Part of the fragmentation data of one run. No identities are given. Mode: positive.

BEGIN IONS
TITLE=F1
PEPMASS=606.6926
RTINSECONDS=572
107.1321 150
113.1414 169
121.1107 144
143.1240 131
157.1714 134
159.0322 247
167.1752 147
187.2278 134
193.1625 131
201.0962 134
227.0463 156
257.1745 144
276.2707 206
277.2744 228
278.3082 153
281.2981 150
285.2210 140
307.3539 131
309.2202 131
321.2567 131
322.3024 999
322.3600 128
333.3704 153
363.4050 250
406.4873 150
434.4767 353
488.6545 137
492.7596 140
498.5070 134
505.5849 134
528.1696 140
546.5749 147
570.9174 134
603.6654 137
604.7486 159
606.6907 169
END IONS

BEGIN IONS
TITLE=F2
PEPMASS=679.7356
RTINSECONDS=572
106.9920 269
118.1088 269
167.1752 250
189.0789 375
192.1844 312
201.0538 281
215.1242 275
229.1398 300
239.1569 250
239.1922 462
252.1969 244
277.0511 262
294.3013 244
335.2994 250
338.0751 244
343.3769 375
353.3163 350
354.3066 275
361.3778 312
364.8712 368
401.4346 306
407.5022 275
431.3813 275
475.5479 487
491.4967 250
567.7211 250
595.6105 275
617.6619 362
618.8738 250
661.7057 250
663.8674 350
676.6990 250
677.7130 999
677.9631 250
678.0875 281
679.7371 737
END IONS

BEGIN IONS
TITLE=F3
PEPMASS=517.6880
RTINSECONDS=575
64.9158 66
123.0902 52
123.1282 51
133.0401 49
159.0301 101
175.0089 64
179.1355 55
193.1984 57
207.1133 53
228.0503 53
232.2234 61
241.1279 58
250.2463 126
261.2971 55
266.3069 53
277.2201 51
277.2552 49
278.2518 74
289.3505 61
293.2880 55
296.2730 55
348.3670 51
390.3928 61
457.5428 57
459.3926 53
514.6616 65
514.7543 132
515.4657 52
515.4996 51
515.5688 66
515.6110 131
515.7502 139
517.6876 999
END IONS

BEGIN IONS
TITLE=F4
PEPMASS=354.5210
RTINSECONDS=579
56.9454 539
95.1277 552
99.0917 513
103.0840 460
123.1656 526
130.1746 460
137.1513 434
142.9957 447
155.1691 605
169.8469 579
172.1635 473
191.1453 565
215.2727 421
221.2036 592
265.2482 999
266.2541 486
284.8906 223
287.2945 644
294.0134 197
316.3190 421
END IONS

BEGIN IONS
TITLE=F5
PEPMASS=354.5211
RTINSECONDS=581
99.1215 740
102.1390 792
109.1424 603
111.1478 999
119.1282 637
121.1462 723
123.1238 293
151.1688 465
163.2101 396
165.1612 586
185.1880 431
195.9638 568
205.2468 723
209.1635 672
213.2509 723
222.9895 689
241.1460 706
250.2971 172
269.2214 620
283.6995 672
284.7397 517
284.8607 310
285.2975 603
286.3407 190
299.2794 655
END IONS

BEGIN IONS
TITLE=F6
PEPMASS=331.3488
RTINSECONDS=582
91.0845 112
108.9631 125
109.1066 168
121.1545 129
151.1758 146
170.1609 280
197.1275 159
199.2404 73
229.2302 194
241.2856 155
259.2439 142
261.2541 190
271.2704 220
272.2055 177
275.2418 121
281.1446 108
291.2904 112
293.2948 116
306.3253 134
314.3057 103
329.3114 138
331.3468 999
END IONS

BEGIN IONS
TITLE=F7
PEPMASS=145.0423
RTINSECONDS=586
103.9998 733
104.0663 284
104.0927 358
105.9989 651
122.0213 999
124.0162 733
132.0162 651
132.1376 376
134.0188 403
END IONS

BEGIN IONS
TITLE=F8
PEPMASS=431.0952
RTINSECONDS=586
97.1081 157
159.0326 999
175.1944 114
176.2102 111
177.0567 128
184.9645 128
194.1667 153
205.2086 143
213.0697 118
227.0516 293
228.2417 132
250.2903 150
264.2993 164
270.2641 93
277.2195 100
277.2625 136
289.2822 114
295.2714 136
315.2201 89
317.3192 178
326.8210 146
345.3458 157
359.3753 132
365.3316 125
371.4519 125
373.3495 125
375.3406 146
377.3950 114
402.4529 125
415.4015 107
428.5098 136
429.3961 121
429.4449 132
429.4563 200
429.4852 157
429.5018 157
END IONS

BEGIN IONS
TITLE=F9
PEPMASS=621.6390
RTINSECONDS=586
109.1359 728
110.1071 685
115.1278 599
123.0919 713
155.1724 571
159.0305 699
164.1480 699
173.0904 571
175.2128 571
181.1635 742
185.0674 614
193.1390 628
208.9523 571
213.2063 556
221.0282 756
222.2168 756
227.0488 628
252.1897 656
317.1065 571
389.4029 756
393.4670 585
444.4825 585
483.7450 599
488.5595 628
491.4367 585
510.7786 599
511.8183 585
520.8098 670
531.7506 870
587.8134 656
604.6591 728
614.7939 599
618.8773 628
619.6701 999
619.7438 742
620.0316 571
END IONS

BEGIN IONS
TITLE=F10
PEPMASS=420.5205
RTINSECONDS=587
101.0987 270
122.1089 999
122.1427 339
123.0983 251
134.8579 276
148.9961 295
149.0863 276
159.0313 258
171.1390 314
171.1754 320
173.1892 302
177.1624 264
185.2073 251
186.9886 339
193.1673 427
203.1057 283
219.1164 258
221.2104 452
223.0140 258
247.2277 245
249.2065 283
249.2788 251
261.2224 251
277.2207 270
289.3240 264
291.2422 283
302.8486 364
305.3130 258
321.3073 289
349.3343 302
349.3678 264
359.4102 245
362.3782 251
373.3499 258
375.4529 276
418.4865 427
END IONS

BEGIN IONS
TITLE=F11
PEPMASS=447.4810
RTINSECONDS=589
90.1202 115
108.0098 171
120.1292 126
121.0362 157
123.0938 224
139.1350 137
157.1989 115
159.0285 232
166.2012 143
176.0265 137
181.1606 140
189.0625 118
198.1910 134
213.0041 154
219.1926 129
225.2395 115
233.2061 129
233.2237 143
237.2154 145
250.2534 115
253.2126 126
268.1583 123
275.2484 143
293.3187 131
319.3580 157
327.3288 137
337.9763 123
343.3696 126
361.7790 118
385.4492 131
389.4573 165
445.4213 151
445.4576 162
445.4706 269
445.5156 364
447.4774 999
END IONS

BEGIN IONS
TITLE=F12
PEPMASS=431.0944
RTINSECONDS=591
91.0139 359
116.1041 316
135.1715 376
139.0958 393
159.0293 999
161.0868 393
161.2030 401
190.1352 307
227.0465 376
227.1357 333
229.0958 324
231.2218 376
261.2523 384
270.7934 316
277.2515 350
293.2657 324
295.2427 324
297.2846 453
311.3747 350
315.3493 350
345.3439 299
345.4031 324
372.3942 316
375.3770 367
385.3145 376
386.4680 307
401.4886 316
415.4475 333
416.4706 359
428.4411 435
429.3792 384
429.4554 512
END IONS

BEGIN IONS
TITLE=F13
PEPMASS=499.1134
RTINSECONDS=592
48.0752 181
91.0072 153
109.1092 508
112.9854 147
123.0931 164
133.1533 143
137.1188 174
153.1176 239
159.0268 668
163.1523 157
172.1932 150
181.1261 999
182.1332 160
183.1333 218
227.0470 453
251.2761 225
261.2652 147
263.2411 140
281.2429 153
291.3495 143
303.2516 160
328.2892 140
352.4339 147
400.2691 136
401.4727 150
421.4901 140
433.5072 136
496.0286 188
496.7613 181
497.0426 259
497.5490 194
497.5888 228
END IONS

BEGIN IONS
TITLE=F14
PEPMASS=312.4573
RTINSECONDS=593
108.0062 884
109.0700 768
135.1660 960
147.1533 634
158.1569 461
160.1381 864
161.1624 615
209.2102 999
210.2162 807
212.1948 557
251.2214 115
252.2478 711
END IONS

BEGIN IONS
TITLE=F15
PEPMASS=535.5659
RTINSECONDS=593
95.1223 145
108.1283 180
131.1239 189
139.0888 148
139.1315 151
163.1826 180
179.1707 176
186.2274 139
191.1458 158
197.2119 142
243.2501 148
249.2126 145
259.0904 164
268.1292 161
363.0784 161
393.2843 135
407.3661 154
421.4952 145
434.3913 142
474.4709 139
487.5145 158
492.7504 999
493.7588 318
505.5210 176
520.7517 199
520.7924 284
521.7898 142
533.5806 205
533.5900 236
533.6655 189
END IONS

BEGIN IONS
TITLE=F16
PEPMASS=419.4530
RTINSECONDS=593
104.0689 242
125.1489 172
149.0841 172
159.0258 222
165.1233 288
191.1488 182
211.1812 197
214.2119 156
215.1101 207
217.2523 197
261.2607 242
286.7325 272
289.2151 172
289.3235 182
291.3075 161
292.3446 197
293.2559 202
294.2706 197
303.2812 293
308.2758 187
324.3680 202
328.3197 257
345.3307 192
349.3222 202
361.2337 182
361.3699 242
365.3386 161
371.4129 252
375.3668 166
403.4385 192
413.8193 298
417.3617 242
417.4091 434
417.4372 373
417.4700 323
419.4471 999
END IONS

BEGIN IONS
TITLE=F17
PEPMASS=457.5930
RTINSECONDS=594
105.1106 540
109.1445 567
135.1098 742
136.1134 580
141.0149 446
172.2024 567
184.9628 486
190.2078 500
195.1311 756
206.1685 594
219.1093 513
227.0437 580
237.1930 540
239.9508 526
248.3039 526
249.2898 540
269.1227 459
303.3488 540
315.2740 594
315.3246 526
320.3030 594
345.2992 500
354.3119 702
369.3729 459
389.4665 513
393.4124 621
397.3862 742
399.4601 486
403.4763 635
423.4731 702
427.4062 486
454.7115 567
454.9843 635
455.4599 999
455.5024 472
455.7445 770
END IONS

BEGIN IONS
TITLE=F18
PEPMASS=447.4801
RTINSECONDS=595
44.9830 362
95.1259 362
123.0903 828
141.1095 390
159.0208 428
179.1458 457
185.1902 466
189.0556 447
221.2032 400
227.0497 362
273.2561 381
275.2636 390
277.2618 457
279.2374 371
296.3007 362
297.2402 362
309.3445 381
310.8447 371
319.3241 485
322.2224 390
335.3120 390
343.3712 504
359.3955 381
364.2569 485
373.4544 371
375.3647 542
380.3210 381
390.4216 466
391.3464 447
391.4763 466
392.4063 428
433.3897 371
445.0657 447
445.4202 447
445.4602 837
445.5390 999
END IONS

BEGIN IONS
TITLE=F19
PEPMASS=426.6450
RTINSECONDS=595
97.1024 826
109.0694 788
121.1144 864
123.0929 941
123.1654 826
125.1415 826
159.0260 672
165.1582 788
196.1696 711
199.1162 653
201.0872 922
205.9570 615
221.2299 730
225.1939 999
227.0557 941
253.2463 711
272.2633 768
295.3113 826
311.2765 864
323.2773 615
328.3179 730
357.2365 672
359.3011 884
364.3671 596
371.3648 672
377.2452 596
380.3482 615
388.3713 807
407.4080 711
411.3710 730
END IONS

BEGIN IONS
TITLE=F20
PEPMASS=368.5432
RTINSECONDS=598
83.0573 624
105.1144 874
109.1440 833
111.0026 375
116.1549 687
123.0946 874
125.1481 708
127.1624 749
134.1582 874
146.0753 749
148.1127 666
165.1559 666
175.2196 833
184.9632 583
187.2251 645
197.1331 770
205.2042 728
212.1857 666
229.1217 937
235.1933 562
236.2385 999
238.2558 812
269.2481 624
284.3040 666
286.1361 937
299.8798 666
308.2444 728
309.3252 624
345.7046 874
366.3441 562
END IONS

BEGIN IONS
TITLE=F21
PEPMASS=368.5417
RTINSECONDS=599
111.0508 714
113.0863 591
116.1571 612
121.1282 795
125.1459 979
133.0676 591
144.1618 734
161.2072 836
163.1718 754
164.9846 591
179.1435 775
179.2181 714
182.2338 510
194.1625 714
201.2091 836
203.1847 754
203.2614 856
221.2010 897
224.2006 550
231.1600 816
231.1902 530
234.2266 999
239.2985 836
252.2348 754
265.1323 734
267.2352 816
279.2654 693
281.3349 530
299.2459 734
301.2532 836
311.3133 856
366.3860 856
366.8434 510
END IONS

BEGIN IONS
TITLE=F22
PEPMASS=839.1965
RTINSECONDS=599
181.1568 134
186.2105 160
191.0520 151
207.1162 128
215.2177 142
221.8647 131
227.0429 343
273.2542 139
283.1641 128
295.0601 183
295.3198 131
301.2049 142
327.2784 142
344.8539 119
353.0601 148
361.3513 119
362.2032 119
363.0741 331
364.0352 119
405.3564 148
429.2467 134
431.0905 999
464.9041 119
466.7293 560
467.3881 125
468.7416 276
469.0032 148
475.1487 142
481.7599 122
484.3915 142
491.5762 119
499.1140 189
499.1695 157
557.7441 125
585.6215 131
780.1391 125
END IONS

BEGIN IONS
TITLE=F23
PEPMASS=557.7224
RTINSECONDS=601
111.0907 139
111.1264 108
157.1914 142
161.1541 110
207.2251 116
217.0212 108
219.0069 110
220.1632 118
221.0353 110
227.0487 339
243.1567 121
248.2705 110
267.2074 131
279.2687 124
301.0356 113
301.1254 108
305.3298 118
309.0312 110
321.3534 142
345.4234 131
373.3599 108
401.4625 139
401.4904 134
435.3925 116
443.3825 126
443.4119 118
457.5558 197
498.4834 121
498.6715 126
499.5411 152
499.6555 302
515.6539 116
554.6271 200
555.6821 360
555.6966 429
557.7268 999
END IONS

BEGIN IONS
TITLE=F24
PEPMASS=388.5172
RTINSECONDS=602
99.1155 326
105.0373 336
121.0738 377
130.1451 398
133.0725 408
138.1462 428
145.1003 438
149.1491 326
149.1880 459
152.8891 449
153.1550 510
165.1252 316
194.1651 377
205.1611 428
206.1774 418
219.1745 398
220.1953 357
237.2087 387
255.0904 347
259.2176 469
263.2680 316
275.2752 520
279.2416 418
285.1898 347
291.2350 316
295.3358 336
307.1608 377
309.2190 398
313.3242 500
317.3465 347
318.3389 999
331.3695 398
333.2939 408
333.3363 387
343.3754 438
350.3707 336
END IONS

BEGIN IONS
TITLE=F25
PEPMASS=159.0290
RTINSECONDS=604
130.1183 574
131.1261 517
143.1295 539
144.1362 999
145.1334 517
146.1481 517
147.1653 471
155.9455 57
END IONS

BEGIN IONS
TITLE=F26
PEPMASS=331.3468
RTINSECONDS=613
87.1127 108
105.1124 137
149.1174 159
149.1563 113
159.0537 121
196.1368 92
212.1916 110
219.1927 83
277.2567 97
288.2851 81
304.3326 70
329.3090 67
329.3331 129
331.3482 999
END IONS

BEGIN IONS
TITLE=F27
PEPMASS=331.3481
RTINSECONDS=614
123.0908 594
123.1637 477
133.1509 405
134.0850 565
186.0642 622
195.1820 550
220.1987 535
225.2008 449
255.2246 550
264.2254 521
273.2506 463
287.2682 449
322.7349 449
329.3234 999
END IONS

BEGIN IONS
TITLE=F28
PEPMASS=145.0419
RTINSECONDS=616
102.0832 295
103.9951 628
104.0818 83
105.8600 431
122.0109 999
124.0095 288
132.0081 325
132.1267 333
END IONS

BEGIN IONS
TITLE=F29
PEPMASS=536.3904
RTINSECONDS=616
147.1192 261
149.0993 534
150.0996 167
167.1159 94
209.1228 92
221.1640 135
221.2002 105
223.1431 103
227.0356 150
239.1803 100
281.1567 999
282.1539 339
283.1537 188
285.1211 109
299.1747 489
300.1736 154
301.1723 290
345.1058 134
346.1015 124
347.1237 96
359.1674 132
415.1907 154
416.1926 186
435.4071 87
436.9697 88
469.5388 122
480.5710 102
492.7324 531
493.7344 295
496.4666 87
517.4651 87
520.7810 107
533.5648 186
533.6229 88
534.6445 124
534.7579 134
END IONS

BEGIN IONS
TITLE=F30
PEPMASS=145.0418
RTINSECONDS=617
103.9946 689
104.9915 281
105.9932 301
118.1103 340
121.8932 398
122.0120 650
124.0120 640
131.1113 340
132.0124 999
134.0136 699
END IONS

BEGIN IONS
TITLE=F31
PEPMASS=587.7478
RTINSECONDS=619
91.1010 173
108.1248 159
119.1316 180
123.1671 180
139.1722 155
189.2021 173
196.1590 155
207.2280 169
208.2264 159
227.0458 191
238.2531 162
247.1963 176
250.0146 184
251.2247 162
259.2316 155
265.3144 169
279.2827 191
285.2150 215
291.3150 155
332.1189 166
345.3914 155
367.3711 159
383.4172 184
492.0202 155
497.5681 159
499.6950 516
501.7300 159
529.6283 159
529.7167 162
555.1086 233
557.2773 194
569.7297 268
580.1179 169
584.7487 162
585.7363 692
587.7534 999
END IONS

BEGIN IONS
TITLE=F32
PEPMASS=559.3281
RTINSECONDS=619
121.0117 164
167.1416 139
180.0049 139
191.1483 142
217.0156 271
227.0468 451
231.2359 145
254.2530 155
255.2061 142
277.2672 151
279.2869 148
291.2470 264
291.2805 142
295.2761 180
302.2603 145
307.2885 145
319.3625 158
363.4368 135
416.4661 177
423.2775 135
443.5062 142
459.4419 142
499.5842 197
499.6627 139
501.5810 148
516.5550 142
542.0457 148
555.8686 187
556.7115 277
557.1176 164
557.5499 226
557.6156 258
557.6805 313
557.7301 999
END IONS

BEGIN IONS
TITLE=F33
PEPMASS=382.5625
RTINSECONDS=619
75.8914 679
111.1321 559
121.1103 533
123.1339 480
130.1755 999
137.1134 586
137.1577 533
145.0711 506
149.1924 586
152.1414 519
175.1246 226
175.1931 573
207.1908 573
210.2188 546
249.2253 746
251.2310 519
266.3205 506
267.2340 706
277.7414 786
279.2794 506
291.3150 639
293.9437 253
295.2795 466
315.3028 466
320.2988 333
321.3755 533
329.6893 200
343.3634 293
344.3822 573
363.3344 573
END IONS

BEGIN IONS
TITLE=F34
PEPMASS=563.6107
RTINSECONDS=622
58.8957 176
93.9990 111
105.0373 106
121.1135 125
157.1926 130
159.0314 403
169.1589 119
207.1926 257
225.1462 106
227.0502 999
277.0476 111
281.2613 108
303.2882 116
329.3020 154
343.1821 119
400.4355 125
453.4541 116
461.5091 125
498.5125 152
499.7015 144
516.5765 127
520.8102 463
548.8112 195
560.7260 192
561.5778 119
561.6176 135
561.6665 347
561.7234 284
END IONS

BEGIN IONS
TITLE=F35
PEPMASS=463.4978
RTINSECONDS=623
99.0891 372
135.0617 349
153.0524 333
153.1730 356
165.1648 395
171.1374 310
181.1680 333
183.1959 318
193.1661 619
223.1648 333
227.0562 325
230.2165 364
237.2200 364
246.2643 341
250.3103 410
268.0220 364
287.3335 387
303.3032 550
307.3412 387
309.3171 372
311.8664 325
319.3240 341
347.3928 380
348.4212 341
359.4153 318
371.9533 426
375.3893 418
377.4460 372
389.4251 333
390.4298 356
401.4380 325
418.4934 372
419.4264 318
460.5515 457
461.4803 442
461.5344 999
END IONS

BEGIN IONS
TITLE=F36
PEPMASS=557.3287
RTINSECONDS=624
119.1015 348
149.1639 329
159.0397 453
161.1245 273
166.1584 323
193.1693 273
216.2250 317
217.0184 999
219.1237 317
270.2941 267
276.2928 279
285.2614 304
287.2618 317
305.3510 317
357.3154 273
359.6860 292
366.8411 273
391.4614 267
393.3659 261
423.6551 267
431.4669 360
460.4762 279
475.4866 267
489.5413 298
498.7470 285
499.5653 267
510.6822 267
515.5518 267
554.6127 869
554.7138 267
555.1198 552
555.6613 596
555.6760 478
555.7297 906
END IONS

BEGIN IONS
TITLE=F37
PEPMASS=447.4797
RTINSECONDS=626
105.9622 248
113.1046 238
129.0114 238
149.1608 264
159.0397 264
175.1170 248
176.0507 238
189.0681 218
193.1598 193
209.2133 228
222.2156 233
233.1871 193
235.2341 431
237.2105 228
259.1462 446
263.2413 203
271.2632 198
273.2955 228
276.2518 208
278.2670 314
290.3218 223
315.3074 208
334.3591 198
337.3174 223
349.3481 248
359.4164 289
375.4560 228
377.3893 198
387.4301 203
399.4633 238
403.4755 264
427.4678 284
431.5022 238
445.4429 335
445.4865 456
445.5325 999
END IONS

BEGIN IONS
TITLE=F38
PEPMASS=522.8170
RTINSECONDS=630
109.0679 47
123.1419 39
159.0267 41
223.1580 48
227.0432 39
295.2707 47
317.2864 39
354.2156 48
359.8422 40
363.4306 40
386.1011 40
405.4633 41
429.0396 45
431.4549 52
461.4506 45
464.7172 48
467.5336 38
480.7150 160
481.7262 42
482.7318 39
490.5213 47
505.7097 38
506.6725 39
519.7809 38
520.4988 42
520.5891 40
520.6324 89
520.8000 105
522.8197 999
END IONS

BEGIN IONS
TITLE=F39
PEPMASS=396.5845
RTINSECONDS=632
107.0872 826
111.0995 884
153.0890 692
177.1596 711
182.0626 634
187.2286 711
188.1039 634
190.1679 672
191.0996 596
194.2049 692
201.2100 672
203.2253 884
207.8252 672
236.0376 845
237.2440 788
241.1815 845
245.2573 807
251.1938 634
265.2112 672
269.2329 634
286.3023 826
308.3151 692
327.3266 672
329.3283 999
331.2528 672
332.3840 884
337.2719 615
354.3044 711
357.3080 711
357.3494 903
377.4233 768
394.4479 922
394.4835 788
END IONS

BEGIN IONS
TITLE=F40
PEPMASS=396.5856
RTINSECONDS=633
95.1218 796
107.1284 629
109.1444 759
114.1348 537
125.1040 629
135.1357 666
147.1725 703
158.0892 537
175.2255 666
176.2290 833
179.2134 703
241.1504 592
253.1755 999
261.2164 537
266.2494 611
279.1966 629
281.2491 684
298.3696 721
304.0905 574
307.2818 740
310.3354 555
321.2615 703
332.1770 870
336.4169 796
377.3496 537
379.4482 555
394.3672 647
394.4319 759
394.4596 537
END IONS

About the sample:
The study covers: Acropora, Porites
Instrument: maXis
Preparation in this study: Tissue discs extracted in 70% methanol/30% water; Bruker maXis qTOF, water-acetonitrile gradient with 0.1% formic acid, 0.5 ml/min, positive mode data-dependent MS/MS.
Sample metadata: material: coral or algae tissue disc; method: maXis qTOF positive mode; transect sample: B; extract: 70% methanol; setting: Vostok island
Title: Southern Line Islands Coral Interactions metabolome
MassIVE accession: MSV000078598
